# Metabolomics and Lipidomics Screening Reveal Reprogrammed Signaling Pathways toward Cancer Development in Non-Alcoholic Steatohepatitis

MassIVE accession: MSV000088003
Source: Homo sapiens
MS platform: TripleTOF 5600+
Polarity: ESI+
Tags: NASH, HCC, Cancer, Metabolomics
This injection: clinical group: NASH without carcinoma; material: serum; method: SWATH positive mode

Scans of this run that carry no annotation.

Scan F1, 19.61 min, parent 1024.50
1012.670|3
1011.716|3
1010.692|3
1006.676|3
1001.671|4
1000.664|4
627.467|4
565.332|4
564.328|19
563.331|37
562.327|100
548.354|3
547.354|17
546.352|48
526.371|3
525.376|18
524.370|47
503.254|4

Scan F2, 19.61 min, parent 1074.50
1072.729|7
1071.715|22
1070.720|46
1069.720|81
1068.693|5
1066.669|5
1055.717|3
1054.721|4
1051.733|6
1050.743|22
564.329|14
563.331|46
562.327|100
547.357|13
546.353|42
525.377|4
524.371|8
503.256|3

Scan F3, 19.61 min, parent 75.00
73.065|2
72.082|2
70.067|4
69.042|9
65.038|4
61.034|7
60.081|2
60.051|9
59.049|100
58.030|7
57.062|2
56.052|3
56.017|1
55.053|3
53.039|8
53.003|11

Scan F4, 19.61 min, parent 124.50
122.093|18
121.029|47
118.085|100
114.091|16
109.011|20
95.040|13
93.058|13
93.034|18
91.056|21
81.071|15
79.053|14
77.039|21
73.065|37
72.080|23
65.039|68
59.072|22
59.050|69
58.066|82

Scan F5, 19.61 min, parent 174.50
170.098|14
163.037|17
162.115|14
161.099|14
159.071|12
158.154|100
158.097|17
151.111|13
149.023|64
148.111|12
135.106|21
135.045|25
117.066|13
115.054|12
107.051|14
73.066|25
65.039|14
57.070|13

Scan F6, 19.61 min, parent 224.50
220.183|17
219.174|16
217.103|11
211.130|14
206.158|19
205.154|81
179.085|11
159.062|15
150.024|14
149.022|100
145.097|18
141.001|10
135.113|13
121.099|11
121.027|12
119.085|15
69.068|11
57.069|13

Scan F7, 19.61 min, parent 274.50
270.281|1
261.224|1
256.300|3
206.090|1
205.087|6
150.027|13
149.023|100
121.029|3
81.070|1
74.096|4
71.085|1
60.081|4
57.070|3

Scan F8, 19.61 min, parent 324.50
317.113|21
311.253|11
310.242|22
304.301|27
301.146|14
300.354|35
295.228|18
281.250|13
279.232|19
277.218|15
237.150|53
182.090|12
181.087|100
149.058|41
147.080|20
133.091|12
107.048|29
91.052|10

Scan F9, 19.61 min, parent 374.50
368.320|49
365.271|39
361.268|38
355.075|33
350.288|42
349.281|78
348.266|34
347.254|53
331.257|98
329.251|64
319.261|77
317.245|34
305.245|44
279.232|76
227.199|38
195.136|43
163.076|41
149.023|100

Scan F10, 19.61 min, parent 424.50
422.332|34
421.330|86
419.319|55
411.317|52
409.305|42
405.330|34
404.327|38
403.319|100
401.276|83
393.312|41
391.303|44
389.333|34
387.327|38
385.310|44
383.290|37
375.322|35
279.232|89
105.031|52

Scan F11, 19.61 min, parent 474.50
465.352|96
464.321|56
463.339|62
462.332|41
461.324|71
457.240|62
452.366|43
447.346|88
445.328|69
445.120|68
429.330|65
429.083|59
421.327|60
419.316|46
417.330|38
403.318|54
341.302|100
341.015|61

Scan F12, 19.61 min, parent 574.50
567.335|2
566.333|3
565.334|30
564.331|75
563.331|69
562.328|100
561.308|1
525.376|5
524.373|16
519.407|2
506.259|2
505.258|9
504.259|24
503.255|58
184.074|3
105.110|2
104.107|21
86.097|4

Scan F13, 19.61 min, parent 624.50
620.284|15
617.422|19
616.177|14
613.188|8
612.182|17
611.357|11
611.180|31
610.185|31
564.327|13
563.333|31
562.329|100
547.357|14
546.353|37
524.374|7
503.253|14
487.277|12
355.070|23
184.072|11

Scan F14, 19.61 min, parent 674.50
666.473|15
665.430|16
664.435|12
663.443|13
662.466|18
661.445|56
657.494|27
657.363|17
656.495|91
656.390|43
655.377|100
654.455|14
639.473|14
563.327|27
562.328|94
546.350|30
503.249|24
429.088|17

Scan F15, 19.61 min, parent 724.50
724.506|17
722.502|100
718.426|9
710.203|7
708.449|9
707.531|9
706.513|16
705.474|17
703.587|6
701.408|20
700.401|13
564.330|10
563.327|29
562.325|92
547.354|7
546.348|6
503.245|10
184.071|43

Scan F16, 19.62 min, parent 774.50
770.512|5
768.564|6
767.527|6
766.531|13
762.578|5
761.588|14
760.581|30
759.572|53
758.569|100
757.567|3
756.561|4
756.531|3
737.450|5
563.327|7
562.328|18
546.358|4
185.075|6
184.072|51

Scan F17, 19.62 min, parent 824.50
822.534|29
821.523|45
820.526|68
811.590|32
810.585|63
809.584|24
808.586|57
807.563|24
806.568|47
804.547|16
761.453|14
758.574|11
564.336|13
563.333|31
562.326|100
546.350|43
503.257|12
184.074|39

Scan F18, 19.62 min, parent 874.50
872.962|7
872.555|8
870.541|12
868.458|5
864.567|9
861.527|5
857.522|7
856.557|5
855.546|10
854.580|17
853.505|7
564.320|13
563.332|36
562.330|100
547.354|19
546.356|38
524.375|7
503.257|9

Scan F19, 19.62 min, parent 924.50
922.612|2
922.018|3
921.546|3
920.542|2
918.000|2
907.576|2
904.045|3
565.329|2
564.327|15
563.327|29
562.325|100
548.358|4
547.352|24
546.352|64
525.368|4
524.369|13
503.246|5
487.279|3

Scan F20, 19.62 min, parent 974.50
972.675|3
968.655|2
966.568|2
964.622|3
958.625|2
952.601|3
565.324|2
564.331|11
563.329|29
562.327|100
548.354|3
547.357|20
546.352|58
525.377|3
524.368|13
503.254|4
487.280|1
104.105|2

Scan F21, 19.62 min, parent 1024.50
1011.701|2
1010.701|5
1008.677|3
1006.663|4
1005.686|3
1002.656|4
1001.659|5
1000.656|4
627.472|3
565.328|4
564.334|19
563.331|35
562.328|100
547.355|17
546.354|51
525.373|14
524.372|35
503.255|3

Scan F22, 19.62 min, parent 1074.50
1072.729|6
1071.721|19
1070.721|48
1069.721|69
1064.685|4
1054.734|4
1052.727|5
1051.756|5
1050.733|23
1049.756|3
564.324|15
563.333|41
562.327|100
547.361|13
546.353|38
525.377|4
524.369|8
503.250|5

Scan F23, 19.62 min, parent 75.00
73.065|6
72.047|6
70.067|5
69.046|15
65.039|3
63.999|3
61.043|3
61.030|5
60.083|5
60.053|6
59.050|100
58.868|4
58.066|3
56.051|2
53.037|6
53.003|11
51.024|3

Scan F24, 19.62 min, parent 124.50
122.096|14
121.025|53
120.081|18
119.084|26
118.086|100
114.090|19
109.079|13
108.083|29
107.078|15
91.053|14
77.037|16
73.065|25
72.081|22
70.064|12
65.038|36
59.071|18
59.049|66
58.064|51

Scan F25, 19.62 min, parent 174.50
170.095|25
169.086|19
163.121|20
162.113|17
158.153|100
158.100|20
151.108|16
150.025|16
149.023|70
147.100|17
145.084|16
135.042|33
133.064|23
130.061|17
121.028|20
105.071|16
91.051|16
73.064|16

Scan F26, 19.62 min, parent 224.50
221.186|10
220.181|17
219.171|20
217.107|13
214.097|10
207.166|13
206.161|10
206.120|10
205.157|44
177.123|12
173.090|11
159.063|17
149.022|100
147.111|13
135.115|12
121.030|14
95.084|14
93.070|11

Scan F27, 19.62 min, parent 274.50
270.317|1
270.277|1
256.303|3
205.086|6
201.050|1
151.030|1
150.898|2
150.028|31
149.024|100
121.030|4
81.071|1
74.097|4
71.086|1
60.081|4
58.066|1
57.070|3

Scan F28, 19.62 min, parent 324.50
317.120|30
310.243|26
309.242|14
305.296|13
304.302|28
300.358|62
297.244|11
295.233|39
281.251|13
279.232|20
277.219|13
237.150|46
183.101|14
182.092|12
181.087|100
149.061|53
147.082|21
107.050|39

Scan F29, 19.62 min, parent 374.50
371.317|35
368.317|53
363.307|31
353.268|31
351.270|29
349.277|83
347.261|50
343.260|34
331.263|51
329.247|73
319.265|34
305.250|30
287.237|35
279.232|50
195.131|29
149.022|100
133.096|29
105.031|29

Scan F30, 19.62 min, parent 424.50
421.326|69
419.315|33
411.324|40
409.300|35
405.334|47
404.321|28
403.316|88
401.276|100
393.316|41
391.285|33
388.327|27
387.326|40
385.311|36
383.280|46
375.320|30
279.230|67
277.218|29
105.032|37
